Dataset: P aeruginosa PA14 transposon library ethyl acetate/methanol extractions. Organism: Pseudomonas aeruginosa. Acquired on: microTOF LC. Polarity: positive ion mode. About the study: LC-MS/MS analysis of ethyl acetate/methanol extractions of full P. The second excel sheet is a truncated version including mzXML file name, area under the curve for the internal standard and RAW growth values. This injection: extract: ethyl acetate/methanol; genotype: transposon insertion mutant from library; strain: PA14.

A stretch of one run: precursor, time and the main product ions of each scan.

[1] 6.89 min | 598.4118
596.283 / 100, 188.103 / 74, 305.298 / 63, 99.117 / 56, 251.071 / 56, 422.490 / 55, 219.169 / 52, 89.060 / 50, 331.184 / 50, 501.337 / 50, 350.277 / 47, 486.351 / 47, 396.402 / 45, 149.135 / 40, 167.097 / 40, 221.136 / 40, 420.213 / 40, 551.288 / 39, 421.233 / 37, 473.297 / 37, 216.132 / 35, 596.616 / 35

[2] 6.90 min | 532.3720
89.056 / 100, 273.170 / 77, 419.678 / 75, 377.219 / 73, 95.073 / 68, 166.094 / 66, 177.105 / 59, 429.277 / 59, 421.259 / 52, 451.411 / 48, 456.136 / 45, 489.082 / 45, 510.296 / 43

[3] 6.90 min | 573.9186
89.056 / 100, 157.085 / 60, 375.208 / 59, 144.081 / 53, 155.110 / 50, 501.322 / 50, 166.094 / 49, 463.242 / 49, 179.181 / 47, 200.098 / 47, 85.095 / 46, 304.297 / 46, 521.617 / 46, 235.132 / 41, 427.285 / 41, 386.252 / 39, 483.418 / 39, 199.090 / 37, 397.303 / 37, 473.311 / 37, 299.137 / 36, 557.456 / 36

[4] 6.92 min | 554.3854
413.278 / 100, 166.089 / 98, 271.697 / 85, 527.296 / 81, 144.080 / 68, 526.272 / 66, 213.153 / 64, 523.862 / 57, 513.430 / 55, 240.183 / 53, 333.194 / 53, 378.220 / 53, 552.337 / 53, 349.193 / 51, 89.062 / 49, 221.146 / 49, 287.145 / 47, 288.204 / 47, 289.157 / 45, 355.113 / 45, 299.347 / 43, 215.084 / 40

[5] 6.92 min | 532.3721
144.073 / 100, 177.114 / 74, 525.322 / 72, 89.056 / 70, 529.523 / 70, 329.238 / 67, 178.116 / 50, 464.245 / 48, 473.325 / 48, 493.391 / 48, 437.224 / 46, 429.291 / 43, 436.252 / 43, 245.138 / 41, 457.281 / 41, 530.414 / 28

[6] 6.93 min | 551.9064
87.046 / 100, 144.076 / 100, 177.117 / 97, 421.259 / 84, 498.373 / 82, 167.098 / 74, 501.323 / 71, 520.062 / 68, 83.090 / 66, 212.103 / 63, 260.171 / 61, 509.404 / 61, 169.106 / 55, 300.208 / 55, 501.423 / 55, 295.303 / 53, 334.195 / 53, 472.327 / 53

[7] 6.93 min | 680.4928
495.268 / 100, 607.392 / 90, 551.331 / 85, 439.212 / 70, 552.339 / 36, 608.392 / 34, 496.271 / 32, 663.459 / 24, 383.147 / 22, 664.451 / 19, 440.203 / 19, 497.264 / 11, 500.495 / 7, 553.331 / 7, 609.404 / 7, 211.083 / 6, 327.067 / 6, 494.695 / 6, 384.136 / 5, 424.169 / 5, 441.192 / 5, 227.033 / 5

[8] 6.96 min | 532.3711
357.302 / 100, 470.375 / 83, 389.200 / 80, 422.227 / 75, 489.433 / 72, 179.112 / 60, 512.515 / 60, 378.213 / 58, 530.377 / 45, 419.217 / 32

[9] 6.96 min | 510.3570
347.170 / 100, 466.278 / 93, 332.181 / 89, 508.507 / 82, 217.182 / 71, 447.357 / 71

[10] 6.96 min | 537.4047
495.288 / 100, 135.120 / 67, 319.286 / 67, 286.184 / 64, 287.144 / 62, 518.433 / 47, 496.410 / 44, 534.379 / 44, 493.460 / 42, 369.201 / 36

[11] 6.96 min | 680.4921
551.325 / 100, 495.267 / 90, 439.205 / 74, 607.391 / 64, 552.328 / 49, 663.451 / 35, 383.139 / 30, 496.265 / 29, 440.205 / 24, 608.398 / 24, 609.386 / 15, 307.110 / 11, 327.086 / 11, 664.451 / 10, 384.137 / 9, 252.051 / 8, 497.278 / 8, 643.280 / 7, 665.445 / 7, 251.050 / 7, 400.306 / 6, 497.144 / 6

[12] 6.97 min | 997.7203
997.711 / 100, 663.444 / 37, 551.323 / 25, 332.327 / 24, 510.842 / 24, 495.248 / 19, 338.342 / 17, 179.129 / 15, 607.394 / 14, 334.210 / 12, 643.293 / 12, 120.058 / 12, 685.430 / 12, 125.124 / 12, 330.279 / 11, 339.364 / 11, 87.046 / 10, 338.167 / 10, 510.338 / 10, 333.321 / 10, 883.645 / 10, 265.152 / 10

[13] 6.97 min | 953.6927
288.198 / 100, 286.179 / 55, 289.200 / 39, 287.183 / 12, 444.449 / 8, 595.945 / 8, 263.150 / 6, 287.101 / 5, 450.212 / 5, 290.202 / 5, 387.367 / 5, 495.260 / 5, 296.190 / 4, 552.320 / 4, 537.398 / 4, 184.042 / 4, 274.161 / 4, 374.232 / 4, 99.130 / 4, 443.335 / 4, 564.383 / 4, 596.941 / 4

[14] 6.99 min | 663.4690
495.267 / 100, 551.330 / 71, 439.203 / 68, 383.141 / 46, 496.269 / 34, 607.391 / 29, 552.329 / 27, 440.207 / 19, 327.081 / 11, 608.389 / 8, 384.146 / 8, 307.112 / 6, 497.272 / 6, 147.116 / 4, 553.331 / 4, 251.048 / 4, 363.172 / 3, 385.145 / 3

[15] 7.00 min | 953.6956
288.200 / 100, 286.181 / 39, 287.186 / 34, 289.202 / 24, 291.154 / 7, 296.211 / 6, 531.312 / 5, 371.156 / 5, 203.112 / 5, 336.142 / 5, 215.092 / 5, 435.438 / 4, 495.268 / 4, 259.163 / 4, 287.998 / 4, 292.243 / 4, 441.310 / 4, 471.259 / 3, 288.940 / 3

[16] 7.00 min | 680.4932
495.265 / 100, 607.386 / 89, 439.205 / 71, 551.327 / 66, 496.270 / 39, 552.331 / 37, 383.136 / 30, 663.452 / 26, 440.218 / 25, 608.399 / 25, 609.391 / 13, 664.462 / 13, 643.294 / 11, 327.070 / 10, 147.118 / 8, 553.339 / 8, 120.085 / 8, 441.201 / 7, 262.137 / 7, 384.160 / 7, 509.273 / 6, 582.392 / 6

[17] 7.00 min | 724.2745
685.437 / 100, 686.439 / 35, 683.235 / 14, 607.387 / 10, 495.267 / 10, 551.326 / 7, 685.226 / 7, 439.206 / 5, 684.234 / 4, 496.268 / 4, 608.397 / 3, 667.219 / 3, 663.446 / 3, 686.239 / 2, 552.335 / 2

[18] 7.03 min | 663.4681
495.268 / 100, 551.328 / 97, 439.204 / 52, 496.265 / 29, 383.143 / 29, 607.392 / 28, 552.334 / 27, 327.076 / 12, 440.203 / 12, 608.393 / 10, 251.052 / 6, 384.145 / 5, 553.337 / 3, 497.267 / 3, 363.173 / 3, 307.111 / 3

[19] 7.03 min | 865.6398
532.366 / 100, 201.125 / 98, 207.101 / 62, 221.136 / 58, 533.349 / 58, 532.850 / 56, 200.147 / 55, 187.099 / 53, 202.118 / 53, 328.197 / 53, 177.114 / 51, 100.122 / 44, 495.331 / 40, 207.174 / 38, 199.131 / 36, 439.198 / 36

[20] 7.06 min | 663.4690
495.265 / 100, 551.326 / 77, 439.203 / 61, 496.267 / 34, 607.390 / 33, 552.331 / 32, 383.140 / 31, 440.206 / 20, 384.148 / 13, 608.392 / 12, 327.082 / 9, 497.270 / 9, 251.049 / 8, 553.332 / 8, 441.204 / 5, 307.105 / 5, 328.095 / 4, 147.117 / 3, 363.175 / 3, 609.404 / 3

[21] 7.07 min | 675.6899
338.342 / 100, 321.315 / 32, 339.347 / 14, 303.302 / 13, 322.315 / 7, 163.145 / 7, 149.130 / 5, 184.169 / 5, 240.242 / 4, 247.247 / 4, 254.251 / 4, 304.307 / 3, 97.103 / 3, 170.153 / 3, 123.119 / 3, 153.126 / 3, 83.086 / 3, 191.174 / 3, 282.279 / 3, 205.196 / 3, 211.199 / 3, 121.107 / 2

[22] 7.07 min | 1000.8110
607.390 / 100, 663.452 / 97, 495.265 / 83, 551.328 / 75, 664.457 / 43, 608.391 / 38, 496.267 / 23, 552.330 / 21, 439.202 / 17, 665.454 / 9, 609.396 / 6, 553.331 / 4, 440.204 / 4, 497.270 / 4, 383.139 / 2

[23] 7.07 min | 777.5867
444.274 / 100, 338.378 / 87, 444.818 / 62, 186.071 / 60, 495.243 / 49

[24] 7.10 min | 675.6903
338.342 / 100, 321.314 / 47, 303.307 / 27, 339.348 / 26, 142.122 / 10, 97.103 / 9, 149.137 / 8, 340.344 / 7, 125.098 / 6, 135.115 / 6, 322.322 / 6, 233.230 / 5, 254.243 / 5, 163.152 / 5, 223.215 / 5, 85.102 / 4, 212.199 / 4, 304.305 / 4, 184.176 / 4, 170.154 / 4, 121.106 / 3, 240.238 / 3

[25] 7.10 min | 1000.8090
663.456 / 100, 607.393 / 95, 551.329 / 81, 495.266 / 71, 664.459 / 40, 608.393 / 31, 552.328 / 26, 496.265 / 21, 439.205 / 12, 609.396 / 9, 665.458 / 8, 497.270 / 6, 553.327 / 5, 554.328 / 4, 440.206 / 3, 666.475 / 3, 336.156 / 2

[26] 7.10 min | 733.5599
591.540 / 100, 729.690 / 53, 313.267 / 49, 607.673 / 47, 730.985 / 46, 551.299 / 44, 189.996 / 41, 689.442 / 41, 357.362 / 39, 730.555 / 34

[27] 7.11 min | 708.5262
495.269 / 100, 607.392 / 56, 551.322 / 39, 663.457 / 31, 496.265 / 30, 705.498 / 27, 439.215 / 24, 552.339 / 23, 383.137 / 14, 608.405 / 12, 664.463 / 12, 377.384 / 10, 440.209 / 10, 376.307 / 9, 498.286 / 9, 327.093 / 8, 120.107 / 8, 627.919 / 8, 328.082 / 7, 487.166 / 6, 609.376 / 6, 665.980 / 6

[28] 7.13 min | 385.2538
273.120 / 100, 160.997 / 67, 102.011 / 35, 274.123 / 13, 118.973 / 9, 231.101 / 9, 275.116 / 7, 162.989 / 6, 161.997 / 4, 161.207 / 2, 128.108 / 2

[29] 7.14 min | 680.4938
551.329 / 100, 495.263 / 86, 439.201 / 60, 607.393 / 45, 663.457 / 34, 552.328 / 28, 608.393 / 26, 496.268 / 24, 383.140 / 20, 497.272 / 14, 440.203 / 13, 664.460 / 12, 307.107 / 9, 665.476 / 7, 610.409 / 6, 378.263 / 6, 309.275 / 6, 514.291 / 5, 553.328 / 5, 308.121 / 4, 652.381 / 4, 438.983 / 3

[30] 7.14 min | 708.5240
607.395 / 100, 551.325 / 84, 439.204 / 61, 495.272 / 59, 663.456 / 44, 608.399 / 35, 496.275 / 15, 706.499 / 15, 552.327 / 13, 383.135 / 13, 440.205 / 11, 102.090 / 10, 266.063 / 9, 705.506 / 9, 67.054 / 8, 497.248 / 8, 538.388 / 7, 259.184 / 7, 368.386 / 7, 327.086 / 6, 664.444 / 6, 471.121 / 6

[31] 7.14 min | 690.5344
687.442 / 100, 686.440 / 69, 690.527 / 50, 688.441 / 27, 362.307 / 13, 270.196 / 9, 603.421 / 8, 329.214 / 7, 686.777 / 7, 360.017 / 7, 685.444 / 7, 172.136 / 6

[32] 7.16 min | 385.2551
273.121 / 100, 160.995 / 59, 102.012 / 33, 274.122 / 13, 275.118 / 11, 118.974 / 7, 162.993 / 7, 231.102 / 4, 161.996 / 3

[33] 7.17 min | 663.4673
495.264 / 100, 551.322 / 66, 439.203 / 47, 383.139 / 46, 607.387 / 29, 496.263 / 26, 552.332 / 25, 440.208 / 10, 661.470 / 10, 608.392 / 8, 147.118 / 7, 441.211 / 6, 385.148 / 5, 144.072 / 5, 506.743 / 5, 363.160 / 5, 252.050 / 4, 198.056 / 4, 259.132 / 4, 462.212 / 4, 494.938 / 4, 324.190 / 4

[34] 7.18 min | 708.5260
495.268 / 100, 552.334 / 46, 607.392 / 46, 551.327 / 33, 439.194 / 33, 440.202 / 20, 663.456 / 16, 608.406 / 15, 553.329 / 13, 609.390 / 12, 383.133 / 11, 537.388 / 10, 496.258 / 10, 664.453 / 10, 384.136 / 9, 287.186 / 8, 376.825 / 8, 497.275 / 8, 704.516 / 7, 507.518 / 7, 327.093 / 6, 665.476 / 6

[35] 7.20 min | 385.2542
273.121 / 100, 160.996 / 58, 274.118 / 22, 382.274 / 13, 275.123 / 9, 118.968 / 9, 102.007 / 8, 119.973 / 6, 161.994 / 5, 127.049 / 5, 233.083 / 5, 162.994 / 4, 104.009 / 4, 272.242 / 4, 300.095 / 3, 338.306 / 3, 383.292 / 2

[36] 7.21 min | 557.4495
554.551 / 100, 554.381 / 87, 270.279 / 85, 245.146 / 69, 299.080 / 67, 172.085 / 62, 554.860 / 62, 524.500 / 59, 235.982 / 56, 489.417 / 56, 272.210 / 54, 513.421 / 54, 539.436 / 54, 523.362 / 49

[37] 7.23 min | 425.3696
423.329 / 100, 408.292 / 10, 309.186 / 6, 193.136 / 4, 207.174 / 4, 407.306 / 4, 419.024 / 4, 338.214 / 3, 362.222 / 3, 347.241 / 3, 411.194 / 2, 392.288 / 2

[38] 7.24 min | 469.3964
172.115 / 100, 467.384 / 33, 319.207 / 31, 157.108 / 23, 153.131 / 22, 151.103 / 21, 116.055 / 18, 177.130 / 18, 314.088 / 18, 465.260 / 18, 466.333 / 18, 253.094 / 16, 427.284 / 16, 467.835 / 16, 220.170 / 15, 312.080 / 15, 216.103 / 15, 286.039 / 14, 326.202 / 13, 444.141 / 13

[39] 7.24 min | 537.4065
519.842 / 100, 535.387 / 97, 367.127 / 81, 379.367 / 81, 163.109 / 78, 415.275 / 78, 369.206 / 76, 364.372 / 73, 116.055 / 68, 493.036 / 68, 203.175 / 65, 533.136 / 65, 515.405 / 59, 123.037 / 54, 516.389 / 51, 522.408 / 51

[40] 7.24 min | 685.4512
183.084 / 100, 431.339 / 100, 328.232 / 87, 325.271 / 83, 379.177 / 83, 314.193 / 73, 459.982 / 67

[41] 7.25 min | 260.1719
175.065 / 100, 147.067 / 30, 146.066 / 18, 129.033 / 10, 176.075 / 10, 188.073 / 8, 258.149 / 7, 223.902 / 6

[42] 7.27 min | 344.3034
328.266 / 100, 329.274 / 40, 314.248 / 14, 245.181 / 6, 330.281 / 6, 258.190 / 6, 189.119 / 5, 230.143 / 5, 148.094 / 5, 231.158 / 5, 235.054 / 5, 232.168 / 4, 342.263 / 4, 151.927 / 4, 326.717 / 4, 273.212 / 3, 342.739 / 2

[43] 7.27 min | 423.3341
423.329 / 100, 407.297 / 16, 365.250 / 5, 147.119 / 4, 377.239 / 4, 142.068 / 4, 408.299 / 3, 159.064 / 3, 169.960 / 3, 321.146 / 3, 341.329 / 3, 392.263 / 3, 421.364 / 3, 349.216 / 2, 351.240 / 2, 289.017 / 2, 391.271 / 2

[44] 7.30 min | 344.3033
328.263 / 100, 329.267 / 46, 314.250 / 22, 230.157 / 18, 258.188 / 13, 245.172 / 12, 244.179 / 9, 188.120 / 9, 315.267 / 7, 330.274 / 7, 175.058 / 6, 261.261 / 6, 284.181 / 6, 298.762 / 6, 202.123 / 5, 207.165 / 5, 288.236 / 5

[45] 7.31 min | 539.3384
497.279 / 100, 498.281 / 51, 441.209 / 29, 499.271 / 11, 537.355 / 7, 312.241 / 7, 490.434 / 7, 235.073 / 6, 397.302 / 6, 473.268 / 6, 523.437 / 6, 515.274 / 6, 270.175 / 5, 302.187 / 5, 536.590 / 4, 442.226 / 3

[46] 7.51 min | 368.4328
114.133 / 100, 366.370 / 97, 240.232 / 81, 275.270 / 72, 245.207 / 59

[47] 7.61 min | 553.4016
313.183 / 100, 314.184 / 16, 550.626 / 15, 263.197 / 10, 315.173 / 5, 551.623 / 5, 298.350 / 3, 264.208 / 3, 317.159 / 2

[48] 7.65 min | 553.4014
313.184 / 100, 314.184 / 22, 550.625 / 14, 298.353 / 9, 551.625 / 6, 302.231 / 3, 264.219 / 3, 247.157 / 3, 296.321 / 3, 532.414 / 3, 200.161 / 2, 312.181 / 2, 315.182 / 2, 497.489 / 2, 256.084 / 2, 387.216 / 2, 263.212 / 2, 286.161 / 2, 380.187 / 2

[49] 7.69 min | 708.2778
667.239 / 100, 668.243 / 50, 669.238 / 42, 670.237 / 25, 333.041 / 19, 383.090 / 16, 315.055 / 11, 316.995 / 11, 407.016 / 11, 461.067 / 10, 651.205 / 10, 433.122 / 9, 435.132 / 8, 653.195 / 8, 317.319 / 8, 393.082 / 7, 653.619 / 7, 299.030 / 7, 174.948 / 6, 288.203 / 6, 401.084 / 6, 243.165 / 6

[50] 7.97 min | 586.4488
474.309 / 100, 418.255 / 32, 530.375 / 27, 362.194 / 23, 475.330 / 19, 306.131 / 17, 531.383 / 12, 363.211 / 11, 584.365 / 11, 307.133 / 9, 476.320 / 9, 532.372 / 9, 226.102 / 8, 250.062 / 8, 282.166 / 8, 324.221 / 8, 167.997 / 8, 520.236 / 7

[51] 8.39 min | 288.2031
186.048 / 100, 286.180 / 99, 188.077 / 32, 187.047 / 21, 286.336 / 20, 265.046 / 19, 175.074 / 18, 202.087 / 18, 158.061 / 17, 160.039 / 14, 174.057 / 14, 214.094 / 14, 284.806 / 9

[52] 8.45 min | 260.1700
175.063 / 100, 147.069 / 39, 188.076 / 32, 186.048 / 28, 176.070 / 27, 154.079 / 21, 189.074 / 19

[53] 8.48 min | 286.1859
175.063 / 100, 186.057 / 75, 188.070 / 59, 174.056 / 29, 145.107 / 20, 155.078 / 20, 147.064 / 19, 146.061 / 17, 284.326 / 17, 158.061 / 16, 241.141 / 14, 258.220 / 13, 189.074 / 11, 269.118 / 11, 184.065 / 9, 200.068 / 8

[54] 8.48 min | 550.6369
298.350 / 100, 526.387 / 66, 509.386 / 49, 355.857 / 47, 299.346 / 38, 511.367 / 38, 313.177 / 35, 285.009 / 34, 303.141 / 34, 531.489 / 34, 173.997 / 31, 298.927 / 30, 548.399 / 30, 547.298 / 29, 506.472 / 27, 239.097 / 26, 270.186 / 26, 489.377 / 26
